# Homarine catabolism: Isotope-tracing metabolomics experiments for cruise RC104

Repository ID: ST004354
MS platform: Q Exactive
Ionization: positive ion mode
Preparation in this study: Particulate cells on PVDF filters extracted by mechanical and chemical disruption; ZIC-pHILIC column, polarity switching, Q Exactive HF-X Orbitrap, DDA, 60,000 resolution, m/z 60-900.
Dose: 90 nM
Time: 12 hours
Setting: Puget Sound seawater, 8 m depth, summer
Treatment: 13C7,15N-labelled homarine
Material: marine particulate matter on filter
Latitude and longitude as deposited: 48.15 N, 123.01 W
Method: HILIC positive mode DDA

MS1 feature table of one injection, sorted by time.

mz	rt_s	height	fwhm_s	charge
83.0177	1101	1.0e4	36	-
178.0824	1101	9.1e3	65	-
649.8817	1101	9.1e3	17	-
352.2590	1101	8.3e3	18	-
188.9233	1101	8.1e3	30	-
109.1015	1101	7.2e3	29	-
418.9516	1103	9.2e3	93	-
150.0267	1103	7.1e3	17	-
180.9975	1104	8.9e3	30	-
199.1692	1104	7.8e3	19	-
122.9696	1104	7.4e3	34	-
104.0495	1104	7.3e3	31	-
88.0892	1106	8.0e3	28	-
117.1024	1107	7.6e3	47	-
544.9378	1107	6.6e3	19	-
453.9738	1109	1.5e4	39	-
196.9752	1109	8.6e3	94	-
311.9550	1109	7.5e3	32	-
138.9688	1110	1.0e4	147	-
142.1226	1110	8.8e3	65	-
213.2815	1110	7.2e3	26	-
331.0106	1110	7.2e3	14	-
280.0019	1111	7.3e3	31	-
353.9809	1113	8.0e3	13	-
221.9867	1113	7.6e3	56	-
216.0053	1113	7.6e3	36	-
648.8849	1114	1.0e4	11	-
203.0065	1114	9.8e3	100	-
192.9539	1114	9.2e3	35	-
308.9901	1114	8.2e3	31	-
197.9719	1116	8.9e3	92	-
83.0393	1116	8.1e3	17	-
123.1123	1116	7.9e3	13	-
288.9999	1116	7.5e3	38	-
109.1015	1116	6.9e3	47	-
142.0479	1117	1.4e4	21	-
647.8833	1117	9.3e3	67	-
197.1285	1117	8.2e3	7	-
112.0508	1117	8.0e3	26	-
163.5246	1117	7.5e3	26	-
241.0227	1117	7.1e3	27	-
147.1127	1119	2.7e4	32	-
84.0813	1119	2.1e4	33	-
269.9737	1119	9.3e3	17	-
226.1800	1119	7.5e3	45	-
167.0126	1119	7.2e3	17	-
295.9775	1119	6.5e3	15	-
198.0091	1120	3.7e4	34	-
142.0018	1120	1.4e4	41	-
374.9619	1120	9.0e3	69	-
375.1158	1120	8.8e3	46	-
324.9676	1120	8.5e3	24	-
211.1077	1120	8.0e3	17	-
130.0863	1122	2.6e4	52	-
99.9710	1122	8.3e3	31	-
178.1226	1122	6.6e3	28	-
286.9854	1123	7.4e3	31	-
122.9697	1123	6.8e3	24	-
132.1019	1124	1.1e4	199	-
128.0707	1124	9.7e3	51	-
123.0151	1124	9.3e3	112	-
240.0140	1124	8.3e3	21	-
150.0266	1124	7.8e3	97	-
178.9627	1124	7.7e3	17	-
663.8609	1124	7.6e3	17	-
253.9611	1124	7.4e3	26	-
175.1229	1124	7.4e3	8	-
117.0660	1124	7.0e3	30	-
158.9860	1124	6.6e3	17	-
162.1277	1125	9.3e3	54	-
345.9155	1125	8.4e3	88	-
99.0920	1125	7.9e3	18	-
280.9987	1125	7.2e3	23	-
179.0538	1127	1.0e4	114	-
274.2738	1127	9.9e3	58	-
118.1228	1127	9.9e3	68	-
359.1382	1127	7.6e3	11	-
384.4026	1128	9.6e3	25	-
142.1226	1128	7.9e3	17	-
74.5312	1128	6.6e3	11	-
125.0470	1129	8.4e3	24	-
73.0785	1129	7.9e3	39	-
241.9987	1129	7.5e3	31	-
409.9839	1129	6.5e3	18	-
97.0401	1131	1.1e4	18	-
125.1074	1131	9.8e3	176	-
188.9233	1131	8.2e3	21	-
109.0763	1131	7.4e3	11	-
83.0393	1132	8.1e3	21	-
642.8867	1132	7.8e3	14	-
436.3416	1132	7.4e3	53	-
98.9887	1132	7.3e3	33	-
495.8829	1132	7.1e3	34	-
100.0509	1132	6.7e3	48	-
394.0064	1134	8.4e3	35	-
156.0767	1134	7.4e3	28	-
89.0602	1135	8.2e3	30	-
543.9409	1135	7.9e3	46	-
198.1277	1135	6.6e3	11	-
544.9376	1136	8.9e3	10	-
